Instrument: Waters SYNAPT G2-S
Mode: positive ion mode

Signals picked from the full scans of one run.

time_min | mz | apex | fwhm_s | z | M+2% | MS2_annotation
2.20 | 225.073 | 8.9e3 | 22 | - | - |
2.20 | 181.086 | 6.7e3 | 29 | - | - |
2.20 | 194.081 | 5.7e3 | 34 | - | - |
2.20 | 179.070 | 5.3e3 | 26 | - | - |
2.20 | 441.136 | 4.8e3 | 21 | - | - |
2.20 | 163.076 | 4.7e3 | 33 | - | - |
2.20 | 167.107 | 3.8e3 | 38 | - | - |
2.20 | 135.081 | 3.8e3 | 33 | - | - |
2.28 | 287.100 | 3.2e6 | 17 | - | - |
2.28 | 130.050 | 1.1e6 | 17 | 1 | - |
2.28 | 265.117 | 6.5e5 | 13 | - | - | C13H16N2O4 [M+H]+
2.28 | 136.076 | 1.5e5 | 17 | - | - |
2.28 | 118.065 | 1.5e5 | 17 | - | - |
2.28 | 129.066 | 1.3e5 | 17 | - | - |
2.28 | 247.107 | 1.1e5 | 17 | - | - |
2.28 | 147.077 | 7.1e4 | 17 | - | - |
2.28 | 340.102 | 2.5e4 | 12 | - | - |
2.28 | 220.096 | 2.5e4 | 26 | - | - |
2.28 | 300.180 | 2.5e4 | 22 | - | - |
2.28 | 202.048 | 2.5e4 | 22 | - | - |
2.28 | 164.071 | 1.8e4 | 17 | - | - |
2.28 | 340.175 | 1.5e4 | 22 | - | - |
2.28 | 169.059 | 5.7e3 | 33 | - | - |
2.28 | 152.032 | 4.9e3 | 29 | - | - |
2.28 | 238.144 | 4.2e3 | 26 | - | - |
2.28 | 272.093 | 3.9e3 | 26 | - | - |
2.34 | 319.126 | 9.2e4 | 26 | - | - |
2.34 | 397.109 | 2.3e4 | 29 | - | - |
2.34 | 332.076 | 1.8e4 | 17 | - | - |
2.34 | 196.095 | 1.5e4 | 26 | - | - |
2.34 | 156.102 | 1.4e4 | 17 | - | - |
2.34 | 221.078 | 1.3e4 | 17 | - | - |
2.34 | 443.189 | 1.1e4 | 38 | - | - |
2.34 | 229.104 | 1.1e4 | 26 | - | - |
2.34 | 226.107 | 8.4e3 | 21 | - | - |
2.34 | 199.096 | 7.5e3 | 46 | - | - |
2.34 | 309.131 | 5.4e3 | 29 | - | - |
2.34 | 359.131 | 5.0e3 | 21 | - | - |
2.34 | 467.188 | 4.5e3 | 41 | - | - |
2.34 | 301.117 | 4.4e3 | 33 | - | - |
2.34 | 179.107 | 4.2e3 | 26 | - | - |
2.34 | 365.119 | 4.2e3 | 29 | - | - |
2.42 | 283.114 | 1.2e5 | 16 | 1 | - |
2.42 | 350.086 | 2.7e4 | 12 | - | - |
2.42 | 162.055 | 1.7e4 | 24 | - | - |
2.42 | 326.195 | 1.6e4 | 24 | - | - |
2.42 | 470.201 | 1.5e4 | 16 | - | - |
2.42 | 427.192 | 1.0e4 | 16 | - | - |
2.42 | 425.177 | 9.7e3 | 26 | 1 | - |
2.42 | 285.129 | 8.0e3 | 24 | - | - |
2.42 | 492.182 | 7.4e3 | 16 | - | - |
2.42 | 469.202 | 6.9e3 | 16 | - | - |
2.42 | 311.146 | 6.6e3 | 38 | - | - |
2.42 | 237.074 | 6.2e3 | 45 | - | - |
2.42 | 371.129 | 4.5e3 | 29 | - | - |
2.42 | 385.110 | 4.1e3 | 17 | - | - |
2.48 | 292.157 | 2.0e5 | 12 | - | - |
2.48 | 235.130 | 2.4e4 | 21 | - | - |
2.48 | 367.135 | 1.7e4 | 17 | - | - |
2.48 | 316.211 | 1.5e4 | 17 | - | - |
2.48 | 269.135 | 1.3e4 | 21 | - | - |
2.48 | 135.117 | 8.5e3 | 17 | - | - |
2.48 | 449.198 | 6.9e3 | 16 | - | - |
2.48 | 191.106 | 4.8e3 | 38 | - | - |
2.48 | 263.089 | 3.4e3 | 21 | - | - |
2.54 | 225.109 | 2.3e5 | 16 | - | - |
2.54 | 369.151 | 1.6e5 | 16 | - | - |
2.54 | 135.044 | 9.1e4 | 16 | - | - |
2.54 | 302.195 | 6.1e4 | 12 | 1 | - |
2.54 | 146.060 | 3.7e4 | 16 | - | - |
2.54 | 239.089 | 2.9e4 | 12 | - | - |
2.54 | 471.217 | 1.0e4 | 21 | - | - |
2.54 | 149.096 | 1.0e4 | 16 | - | - |
2.54 | 335.073 | 9.3e3 | 12 | - | - |
2.54 | 251.126 | 7.4e3 | 21 | - | - |
2.54 | 193.121 | 7.1e3 | 16 | - | - |
2.54 | 107.049 | 6.9e3 | 33 | - | - |
2.54 | 373.146 | 5.2e3 | 53 | - | - |
2.54 | 107.086 | 5.1e3 | 16 | - | - |
2.54 | 331.135 | 3.6e3 | 29 | - | - |
2.54 | 273.130 | 3.4e3 | 21 | - | - |
2.63 | 374.083 | 6.8e4 | 17 | - | - |
2.63 | 199.021 | 4.4e4 | 13 | - | - |
2.63 | 130.065 | 4.4e4 | 17 | 1 | - | C9H8N+
2.63 | 328.211 | 3.1e4 | 29 | 1 | - |
2.63 | 425.141 | 1.2e4 | 17 | - | - |
2.63 | 387.125 | 8.0e3 | 24 | - | - |
2.63 | 413.177 | 3.5e3 | 13 | - | - |
2.69 | 235.169 | 6.5e4 | 21 | - | - |
2.69 | 294.169 | 5.4e4 | 20 | - | - |
2.69 | 451.192 | 2.4e4 | 17 | 1 | - |
2.69 | 177.127 | 2.1e4 | 13 | - | - |
2.69 | 330.227 | 1.7e4 | 42 | - | - |
2.69 | 237.073 | 1.3e4 | 17 | - | - |
2.69 | 429.210 | 1.2e4 | 25 | - | - |
2.69 | 411.200 | 1.1e4 | 20 | - | - |
2.69 | 119.086 | 4.1e3 | 45 | - | - |
2.77 | 232.985 | 6.0e4 | 22 | 1 | - |
2.77 | 442.980 | 2.2e4 | 17 | - | - |
2.77 | 226.968 | 2.0e4 | 22 | - | - |
